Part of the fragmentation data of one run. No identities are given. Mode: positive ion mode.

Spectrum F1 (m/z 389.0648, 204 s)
195.0362, 999 / 116.9686, 297 / 371.0558, 185 /
389.0657, 49 / 134.9784, 43 / 329.0089, 21 /
152.9889, 21

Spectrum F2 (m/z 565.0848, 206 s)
371.0552, 999 / 195.0352, 231 / 329.0080, 144 /
565.0836, 64 / 310.9984, 57 / 116.9674, 30 /
268.9497, 29 / 353.0445, 27

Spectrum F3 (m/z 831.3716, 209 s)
831.3724, 999 / 195.0357, 247 / 637.3459, 222 /
619.0118, 171 / 813.0454, 86 / 442.9914, 45 /
637.1747, 40 / 618.0008, 38 / 441.9929, 35 /
637.0203, 31 / 581.2746, 23 / 116.9710, 22 /
427.0238, 18 / 822.0957, 14 / 795.4154, 14 /
771.1208, 13 / 619.0439, 10 / 618.0237, 10 /
727.3458, 10 / 621.0627, 9 / 184.0692, 8 /
828.7990, 7 / 353.1894, 7 / 771.2188, 7 /
637.1545, 6 / 441.9692, 5

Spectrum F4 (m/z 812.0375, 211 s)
618.0031, 999 / 618.1843, 294 / 812.0318, 267 /
617.1791, 248 / 441.9862, 135 / 575.9473, 50 /
531.8949, 39 / 616.1741, 36 / 559.1775, 25

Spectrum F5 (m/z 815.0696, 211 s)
621.0388, 999 / 603.0311, 961 / 797.0597, 924 /
427.0085, 593 / 815.0755, 507 / 619.1002, 59 /
324.9068, 54 / 560.9822, 32 / 620.9999, 29 /
601.1149, 26 / 353.0446, 20

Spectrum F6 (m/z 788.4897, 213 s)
603.5399, 999 / 184.0729, 609 / 770.5342, 300 /
59.0654, 188 / 771.5807, 64 / 59.0778, 49 /
786.0604, 49 / 770.5983, 48 / 728.2556, 47 /
603.5790, 43

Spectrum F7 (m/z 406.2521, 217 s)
406.2519, 999 / 195.0343, 259 / 196.0425, 173 /
196.1133, 128 / 196.0978, 96 / 116.9671, 70 /
232.9775, 61 / 323.1581, 60 / 391.2150, 53 /
212.1430, 49 / 389.1127, 39 / 346.0251, 37 /
179.0673, 37 / 165.0924, 34 / 210.1261, 29 /
207.1026, 29 / 210.1142, 26 / 285.9659, 23 /
213.9704, 20 / 238.0908, 10 / 84.0789, 6

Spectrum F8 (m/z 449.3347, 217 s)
195.0376, 999 / 255.0021, 640 / 116.9679, 493 /
255.0094, 452 / 59.0640, 411 / 388.8832, 372 /
346.9296, 351 / 279.2279, 236 / 272.9767, 234 /
431.0256, 196 / 431.0842, 196 / 408.2713, 191 /
348.2683, 176 / 84.0808, 87 / 152.9890, 58

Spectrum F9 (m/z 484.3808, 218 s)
484.3790, 999 / 323.2230, 117 / 81.0807, 28 /
467.2037, 22

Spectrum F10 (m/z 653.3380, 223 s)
597.2213, 999 / 541.1550, 547 / 369.1842, 245 /
409.0661, 130 / 447.1720, 117 / 353.0010, 95 /
485.0925, 92 / 329.0958, 91 / 181.0240, 28 /
99.0247, 23

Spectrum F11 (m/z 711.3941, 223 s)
59.0643, 999 / 651.3594, 815 / 517.3545, 736 /
427.0058, 390 / 369.1841, 328 / 59.0753, 276 /
651.2892, 275 / 219.1715, 200 / 653.3319, 138 /
517.3309, 61 / 484.0403, 59

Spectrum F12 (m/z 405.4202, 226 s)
405.4205, 999 / 195.0342, 255 / 323.2265, 165 /
237.2328, 135 / 371.0572, 79 / 116.9686, 68 /
149.0241, 39 / 284.2725, 34 / 388.3164, 28 /
184.0725, 20 / 364.2547, 19 / 69.0469, 19 /
232.9830, 17 / 152.9847, 14 / 241.0210, 13 /
134.9793, 12 / 211.0296, 12 / 387.0444, 11 /
341.2311, 11 / 323.2498, 9 / 98.9811, 6

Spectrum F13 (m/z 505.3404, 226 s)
505.3416, 999 / 195.0357, 629 / 59.0622, 284 /
385.0225, 45

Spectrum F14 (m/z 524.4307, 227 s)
184.0737, 999 / 524.4267, 780 / 506.4225, 650 /
464.3736, 510 / 446.3663, 258 / 104.1088, 241 /
506.3648, 188 / 341.3090, 103 / 124.9988, 62 /
506.4559, 55 / 156.0658, 51 / 428.3463, 51 /
136.0734, 45 / 506.3434, 40 / 86.0979, 38 /
522.7466, 34 / 152.0720, 24

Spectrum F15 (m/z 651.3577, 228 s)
651.3583, 999 / 195.0368, 236 / 353.1948, 113 /
595.3149, 112 / 165.0306, 106 / 615.1819, 92 /
595.2906, 86 / 542.1339, 49 / 497.1487, 47 /
116.9663, 40 / 633.1699, 40 / 241.0638, 33 /
355.0098, 30 / 616.1769, 22 / 539.2294, 12 /
414.9844, 11 / 352.0710, 10

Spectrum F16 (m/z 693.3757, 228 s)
633.1798, 999 / 693.3779, 232 / 613.2190, 68 /
633.1513, 46 / 59.0660, 42 / 574.1788, 22

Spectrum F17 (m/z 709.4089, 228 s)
709.4157, 999 / 649.1742, 140 / 692.3062, 100 /
59.0641, 20

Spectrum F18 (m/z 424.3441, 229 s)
424.3409, 999 / 406.3263, 373 / 149.0231, 164 /
406.3506, 154 / 323.2186, 101 / 210.1143, 73 /
179.0727, 60 / 230.2497, 60 / 294.2103, 58 /
127.1490, 51 / 57.0737, 38 / 71.0918, 38 /
280.1918, 38 / 339.0079, 21 / 57.0840, 17 /
203.1832, 16 / 149.0971, 14 / 99.1251, 11

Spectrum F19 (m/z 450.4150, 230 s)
347.3157, 999 / 433.3817, 416 / 59.0662, 192 /
151.0937, 178 / 408.2260, 135 / 367.3289, 128 /
256.1754, 107 / 347.3464, 93 / 113.0578, 89 /
214.1512, 81 / 127.1029, 75 / 116.9744, 72 /
184.0735, 45 / 163.1292, 43 / 133.0877, 38 /
283.0194, 28 / 256.1619, 27

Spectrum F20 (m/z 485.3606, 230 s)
427.0055, 999 / 195.0317, 540 / 425.0548, 399

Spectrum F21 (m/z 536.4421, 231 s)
201.0450, 999 / 503.1046, 948 / 281.0543, 886 /
399.0749, 845 / 415.0360, 646 / 478.3947, 462 /
441.1206, 444 / 281.0720, 177

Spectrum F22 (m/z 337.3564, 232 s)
320.3040, 999 / 302.2928, 183 / 81.0729, 77 /
69.0729, 68 / 150.1363, 63 / 95.0869, 61 /
55.0585, 57 / 109.1028, 52 / 97.1022, 46 /
67.0558, 46 / 110.1076, 43 / 82.0724, 41 /
96.0898, 40 / 199.1855, 40 / 143.1240, 39 /
148.1196, 38 / 136.1200, 36 / 84.0889, 35 /
83.0853, 33 / 220.2180, 33 / 138.1367, 33 /
267.2524, 33 / 279.0911, 33 / 123.1177, 32 /
147.1173, 31 / 93.0718, 31 / 195.0372, 30 /
164.1559, 30

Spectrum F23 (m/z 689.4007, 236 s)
195.0370, 999 / 689.3970, 537 / 629.0058, 384 /
671.2304, 353 / 524.9713, 351 / 629.1680, 299 /
631.1593, 235 / 629.2600, 214 / 629.0613, 192 /
633.3466, 171 / 617.1814, 169 / 495.4031, 152 /
648.1594, 130 / 629.2158, 128 / 217.0209, 125 /
591.5101, 124 / 497.0622, 114 / 495.3874, 114 /
239.0022, 105 / 525.0125, 98 / 631.1785, 86 /
617.2129, 85 / 616.1865, 85 / 116.9694, 83 /
321.0926, 61 / 671.2012, 44 / 543.0326, 40

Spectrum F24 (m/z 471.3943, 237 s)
471.3970, 999 / 411.0350, 350 / 195.0381, 161 /
400.3653, 86 / 453.1652, 61 / 429.3904, 60 /
205.0880, 21

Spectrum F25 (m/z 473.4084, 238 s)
473.4061, 999 / 195.0361, 985 / 237.0831, 467 /
176.1074, 262 / 279.0938, 251 / 116.9674, 219 /
279.1079, 195 / 432.3155, 151 / 455.3887, 77 /
426.3779, 75 / 279.1787, 52 / 455.4202, 44 /
184.0862, 42 / 413.0283, 42 / 372.2326, 35 /
188.1050, 28 / 455.4034, 22 / 413.2735, 21

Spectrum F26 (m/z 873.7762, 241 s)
873.7728, 999 / 576.5022, 425 / 855.5513, 222 /
575.5071, 191 / 600.4992, 124 / 184.0726, 108 /
856.7531, 99 / 837.5516, 62 / 856.7303, 49 /
574.4844, 37 / 813.4086, 35 / 600.5197, 32 /
688.6346, 30 / 815.5524, 26 / 185.0750, 25 /
602.5104, 23 / 599.4880, 23 / 795.7794, 17 /
688.6140, 16 / 163.1491, 16 / 600.5470, 15 /
856.8005, 9

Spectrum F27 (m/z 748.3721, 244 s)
748.3722, 999 / 542.2138, 106 / 486.1416, 49 /
478.2322, 40 / 378.1790, 37 / 294.0907, 32 /
184.0691, 27 / 353.1855, 23 / 322.1221, 21 /
284.0706, 17 / 238.0291, 16 / 644.0039, 15 /
184.0803, 14 / 340.1277, 11 / 83.0552, 6

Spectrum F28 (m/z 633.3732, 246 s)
571.1740, 999 / 498.1455, 661 / 616.1763, 489 /
615.1731, 285 / 560.1533, 180 / 555.1548, 168 /
618.1560, 145 / 195.0362, 109 / 605.1755, 101 /
573.1533, 93 / 573.1736, 61 / 589.1802, 57 /
571.2122, 56 / 556.1527, 55 / 573.1306, 47 /
615.2258, 44 / 560.1769, 41 / 557.1638, 41 /
532.1512, 40 / 501.1306, 39 / 556.1810, 32 /
569.1519, 28 / 497.1289, 22

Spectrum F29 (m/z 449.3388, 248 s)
59.0627, 999 / 388.9738, 507 / 116.9706, 434 /
195.0401, 370 / 59.0735, 254 / 346.9274, 217 /
255.0108, 112 / 431.0201, 97 / 170.9092, 92 /
195.0266, 65

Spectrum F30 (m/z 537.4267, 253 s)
537.4261, 999 / 59.0638, 325 / 195.0348, 148 /
282.0539, 51 / 504.1097, 50 / 477.0505, 24 /
281.0602, 14 / 239.0125, 13 / 116.9686, 12 /
417.1437, 11 / 417.1639, 11 / 402.3335, 11 /
386.0623, 11 / 333.2447, 10 / 184.0735, 8

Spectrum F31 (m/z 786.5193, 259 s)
786.5181, 999 / 184.0733, 140 / 59.0633, 86 /
601.5331, 77 / 768.5341, 59 / 768.5757, 16 /
592.4017, 11 / 726.3653, 8 / 653.3793, 8 /
166.0622, 6

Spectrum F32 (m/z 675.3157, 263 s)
675.3192, 999 / 617.1827, 284 / 615.1849, 183 /
616.1816, 104 / 556.1656, 27 / 498.1403, 26 /
442.9905, 22 / 555.1548, 19 / 441.9831, 16 /
469.1441, 16 / 673.1639, 13 / 619.0073, 13 /
615.2294, 13 / 555.0027, 10 / 673.1986, 8 /
616.1302, 8 / 571.1961, 7 / 377.1909, 6

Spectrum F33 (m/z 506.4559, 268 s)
446.4036, 999 / 506.4620, 502 / 195.0370, 259 /
168.1014, 148 / 461.3571, 143 / 443.3545, 100 /
446.4298, 90 / 177.0562, 51 / 489.2170, 42 /
116.9699, 36 / 168.9816, 34

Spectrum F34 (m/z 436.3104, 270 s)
436.3121, 999 / 376.2896, 719 / 394.2978, 86 /
374.2765, 77 / 418.3440, 49 / 324.2307, 36 /
153.0562, 36 / 376.3276, 27 / 98.9790, 23 /
352.2549, 19 / 296.1924, 17 / 264.1914, 16

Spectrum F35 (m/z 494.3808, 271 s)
360.3279, 999 / 436.3127, 952 / 376.2916, 789 /
435.3479, 453 / 405.3582, 306 / 476.2711, 284 /
476.3727, 284 / 394.2988, 259 / 436.2986, 227 /
436.3340, 227 / 447.3426, 207 / 476.2219, 142 /
170.0817, 142 / 453.3302, 139 / 434.3650, 136 /
405.3681, 109 / 195.0398, 91 / 417.3381, 67 /
376.3363, 63 / 179.1437, 44 / 59.0605, 25

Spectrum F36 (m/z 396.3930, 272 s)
59.0634, 999 / 149.0228, 181 / 396.3951, 172 /
338.3415, 148 / 379.2109, 147 / 201.0467, 41 /
261.1470, 37 / 71.0957, 34 / 202.0450, 32 /
101.0592, 31

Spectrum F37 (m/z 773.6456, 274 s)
436.3103, 999 / 773.6474, 495 / 376.2923, 72 /
184.0750, 50 / 376.3132, 21

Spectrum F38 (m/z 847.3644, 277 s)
847.3677, 999 / 195.0361, 726 / 653.3364, 179 /
116.9692, 47 / 447.1749, 22 / 653.1357, 20 /
653.1735, 15

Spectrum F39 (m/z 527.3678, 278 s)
527.3655, 999 / 323.2256, 45 / 467.3383, 16 /
184.0670, 10

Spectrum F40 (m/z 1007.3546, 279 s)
1007.3588, 999 / 895.2351, 340 / 951.2974, 239 /
479.0823, 32 / 1004.1478, 18 / 951.4838, 7

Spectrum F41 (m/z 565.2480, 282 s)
565.2480, 999 / 509.1849, 653 / 371.0536, 267 /
223.0509, 185 / 453.1223, 169 / 279.1151, 118 /
335.1776, 85 / 195.0360, 68 / 271.2048, 64 /
397.0592, 41 / 329.0076, 40 / 215.1417, 38 /
241.0634, 24 / 297.1264, 23 / 268.9478, 20 /
205.0400, 19 / 159.0818, 18

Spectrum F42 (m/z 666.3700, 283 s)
621.3111, 999 / 666.3692, 941 / 509.1848, 116 /
565.2479, 85 / 453.1231, 34 / 433.1525, 30 /
335.1762, 24 / 279.1157, 21

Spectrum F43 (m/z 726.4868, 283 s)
726.4853, 999 / 685.2314, 951 / 644.2966, 462 /
709.4556, 135 / 669.2047, 62 / 621.3172, 61 /
708.3723, 48 / 643.2928, 45 / 184.0718, 33 /
300.1364, 28 / 460.1942, 20

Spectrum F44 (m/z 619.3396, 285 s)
509.1958, 999 / 335.1761, 507 / 617.3366, 413 /
397.0582, 331 / 565.2341, 263 / 565.2575, 263 /
431.1457, 230

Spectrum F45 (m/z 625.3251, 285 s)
625.3220, 999 / 565.2479, 591 / 509.1879, 222 /
512.1934, 155 / 569.2623, 136 / 513.1999, 132 /
223.0526, 62 / 453.1221, 58 / 279.1149, 44 /
335.1745, 43 / 568.2548, 35 / 457.1364, 32 /
437.1681, 31 / 456.1384, 30 / 455.1267, 29 /
272.2177, 29 / 511.2050, 26 / 224.0551, 23 /
225.0582, 22 / 215.1437, 19 / 397.0622, 16 /
271.2051, 16 / 400.0870, 16 / 623.3497, 15 /
569.3013, 14 / 567.2510, 13 / 338.1915, 12

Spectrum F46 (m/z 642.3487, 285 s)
625.3226, 999 / 513.1967, 145 / 569.2571, 143 /
642.3477, 115 / 512.1964, 108 / 624.3241, 80 /
456.1349, 67 / 568.2715, 55 / 511.1920, 53 /
457.1331, 51 / 225.0571, 37 / 569.2853, 33 /
273.2128, 30 / 280.1192, 26 / 455.1303, 22 /
337.1806, 20 / 568.2834, 20

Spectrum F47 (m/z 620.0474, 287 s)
509.1847, 999 / 565.2524, 707 / 453.1252, 277 /
279.1199, 172 / 335.1758, 167 / 433.1512, 118 /
397.0645, 103 / 271.2074, 76 / 223.0476, 69 /
241.1955, 40 / 336.2674, 38 / 415.1454, 29

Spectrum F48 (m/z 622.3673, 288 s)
510.1907, 999 / 566.2527, 729 / 509.1869, 400 /
454.1277, 310 / 223.0524, 198 / 453.1241, 190 /
336.1818, 183 / 279.1153, 176 / 280.1186, 149 /
335.1782, 140 / 565.2496, 138 / 272.2098, 132 /
224.0559, 111 / 271.2065, 99 / 434.1585, 99 /
433.1547, 75 / 620.3406, 74 / 215.1432, 55 /
398.0647, 54 / 397.0612, 51 / 216.1465, 46 /
241.0625, 31 / 297.1258, 27 / 244.1780, 25 /
159.0807, 22 / 298.1289, 22 / 377.0925, 22 /
244.9980, 20

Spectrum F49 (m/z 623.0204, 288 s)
510.1914, 999 / 566.2543, 667 / 454.1276, 331 /
509.1859, 290 / 511.1949, 258 / 567.2552, 247 /
223.0515, 246 / 279.1159, 198 / 280.1190, 186 /
336.1812, 177 / 453.1223, 151 / 224.0561, 148 /
565.2482, 144 / 272.2076, 131 / 434.1599, 129 /
433.1560, 106 / 335.1779, 97 / 271.2072, 90 /
398.0660, 84 / 215.1428, 58 / 397.0657, 54 /
216.1481, 50 / 241.0632, 43 / 244.9992, 41 /
377.0928, 37 / 337.1836, 35 / 455.1297, 34 /
321.0291, 31

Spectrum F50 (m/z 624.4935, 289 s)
512.1964, 999 / 568.2589, 783 / 511.1940, 630 /
567.2593, 286 / 455.1278, 224 / 456.1328, 221 /
223.0524, 146 / 510.1926, 144 / 281.1201, 127 /
225.0571, 126 / 454.1252, 114 / 280.1186, 111 /
337.1866, 107 / 224.0551, 95 / 273.2133, 88 /
338.1892, 81 / 279.1137, 77 / 435.1564, 74 /
282.1246, 74 / 336.1791, 66 / 272.2099, 63 /
216.1465, 52 / 215.1434, 51 / 335.1770, 49 /
436.1666, 47 / 622.3463, 44 / 399.0634, 44 /
400.0664, 42

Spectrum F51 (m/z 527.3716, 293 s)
527.3745, 999 / 466.9125, 58 / 341.0666, 50 /
467.3318, 44 / 467.3485, 32 / 467.1686, 29

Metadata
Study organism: Homo sapiens/Rattus norvegicus
This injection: method: QTOF positive mode
Project: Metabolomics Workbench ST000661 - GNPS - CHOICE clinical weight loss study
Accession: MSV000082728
